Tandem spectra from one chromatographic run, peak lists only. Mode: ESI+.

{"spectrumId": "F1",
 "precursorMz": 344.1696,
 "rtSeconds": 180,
 "mass": [101.059,114.056,145.064,158.120,180.139,181.039,196.008,202.122,209.069,221.896,229.152,254.096,254.137,255.139,298.881,301.055,306.976,318.085,326.167,327.163,327.201,344.169],
 "I": [4,14,4,6,4,4,4,5,4,5,5,4,100,24,4,5,4,4,6,6,8,17]}

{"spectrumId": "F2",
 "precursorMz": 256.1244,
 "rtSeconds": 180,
 "mass": [133.111,190.085,198.933,200.933,202.039,234.112,234.952,235.958,236.051,236.952,237.012,237.953,238.951,239.160,251.078,252.962,253.244,253.749,256.123],
 "I": [26,4,17,26,20,23,19,27,15,65,12,16,14,24,22,12,9,5,100]}

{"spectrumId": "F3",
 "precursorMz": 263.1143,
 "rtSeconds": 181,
 "mass": [102.092,107.088,146.042,152.062,167.910,168.073,174.077,177.040,177.057,181.061,192.067,203.069,203.090,210.113,212.102,225.105,234.114,242.078,245.148,246.946,261.133,263.116],
 "I": [8,5,5,6,5,12,7,6,4,10,6,5,6,5,5,9,14,5,6,5,22,100]}

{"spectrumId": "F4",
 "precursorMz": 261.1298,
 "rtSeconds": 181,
 "mass": [90.096,103.095,125.096,163.028,168.072,168.092,175.005,189.042,189.111,197.998,203.088,212.103,221.922,222.196,224.938,225.065,225.098,233.071,243.960,245.141,259.155,261.130],
 "I": [2,2,2,2,2,2,2,2,3,2,2,5,2,1,1,2,2,4,2,2,1,100]}

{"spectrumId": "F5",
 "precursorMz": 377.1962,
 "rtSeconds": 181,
 "mass": [90.973,116.073,118.117,133.085,179.004,204.934,214.163,219.103,230.936,239.150,258.851,287.837,291.918,293.103,312.681,312.849,330.895,332.889,340.145,359.890,373.874,377.196],
 "I": [22,26,21,43,35,31,22,25,21,34,32,25,23,24,22,31,37,38,30,30,26,100]}

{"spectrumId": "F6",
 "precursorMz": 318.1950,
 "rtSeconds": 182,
 "mass": [133.085,155.101,167.071,175.098,177.111,194.204,198.064,218.896,221.144,222.143,230.107,230.897,230.950,231.074,239.094,240.082,242.900,244.851,261.086,267.108,281.901,297.098],
 "I": [99,27,56,23,37,28,26,24,32,26,25,28,24,34,25,81,24,23,50,25,37,100]}

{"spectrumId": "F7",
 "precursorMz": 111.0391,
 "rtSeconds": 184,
 "mass": [74.976,79.021,88.025,97.029,99.014,100.037],
 "I": [73,67,90,59,76,100]}

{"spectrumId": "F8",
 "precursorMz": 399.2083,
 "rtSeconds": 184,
 "mass": [218.109,236.081,245.876,252.075,256.873,286.974,292.068,293.063,296.878,301.906,309.101,311.922,331.170,332.843,356.126,360.864,369.880,383.149,389.728,396.709,397.201,399.207],
 "I": [10,13,10,10,11,10,11,12,10,9,12,12,10,10,12,11,11,17,10,42,27,100]}

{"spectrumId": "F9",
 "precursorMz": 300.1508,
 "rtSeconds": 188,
 "mass": [103.076,133.086,161.070,174.073,183.082,189.043,193.071,196.084,207.051,213.993,218.102,233.070,234.112,240.116,249.114,251.082,259.086,277.095,278.137,283.178,292.115,300.151],
 "I": [2,3,2,3,5,4,2,2,3,2,2,7,2,2,4,6,2,7,11,2,3,100]}

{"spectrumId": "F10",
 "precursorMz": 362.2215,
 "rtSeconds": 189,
 "mass": [87.042,89.061,102.068,107.070,124.084,131.073,133.086,133.116,134.088,155.102,164.105,175.095,177.113,178.119,199.125,221.141,222.140,239.147,265.157,283.172,330.903,331.124],
 "I": [3,74,8,3,4,8,100,3,5,12,4,4,51,6,12,14,3,4,5,10,2,2]}

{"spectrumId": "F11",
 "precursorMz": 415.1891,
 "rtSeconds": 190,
 "mass": [189.045,207.051,208.064,225.062,233.068,251.080,277.093,303.110,321.122,332.847,348.161,348.656,349.117,350.874,365.149,368.872,381.194,381.698,383.110,392.185,392.691,393.188],
 "I": [13,13,4,4,19,26,14,8,4,3,8,3,8,6,5,3,12,5,5,100,25,12]}

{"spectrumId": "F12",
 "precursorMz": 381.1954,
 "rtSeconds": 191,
 "mass": [86.057,89.057,107.072,133.086,188.101,189.043,196.086,210.099,227.107,240.104,249.115,251.085,300.167,314.890,333.092,337.171,349.113,359.687,360.368,366.209,373.210,381.199],
 "I": [5,13,7,17,5,6,5,6,5,5,5,6,6,5,5,8,15,5,5,6,13,100]}

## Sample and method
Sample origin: Homo sapiens
MS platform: maXis
Study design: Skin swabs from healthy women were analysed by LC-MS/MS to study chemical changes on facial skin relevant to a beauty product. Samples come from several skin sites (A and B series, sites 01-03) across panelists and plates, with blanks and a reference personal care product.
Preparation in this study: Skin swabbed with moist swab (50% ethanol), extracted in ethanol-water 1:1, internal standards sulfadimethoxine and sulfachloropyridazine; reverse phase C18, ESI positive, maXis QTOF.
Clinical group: healthy
Extract: ethanol-water 1:1
Material: facial skin swab
Method: C18 reverse phase, ESI positive, maXis
Title: Shiseido skin samples
Accession: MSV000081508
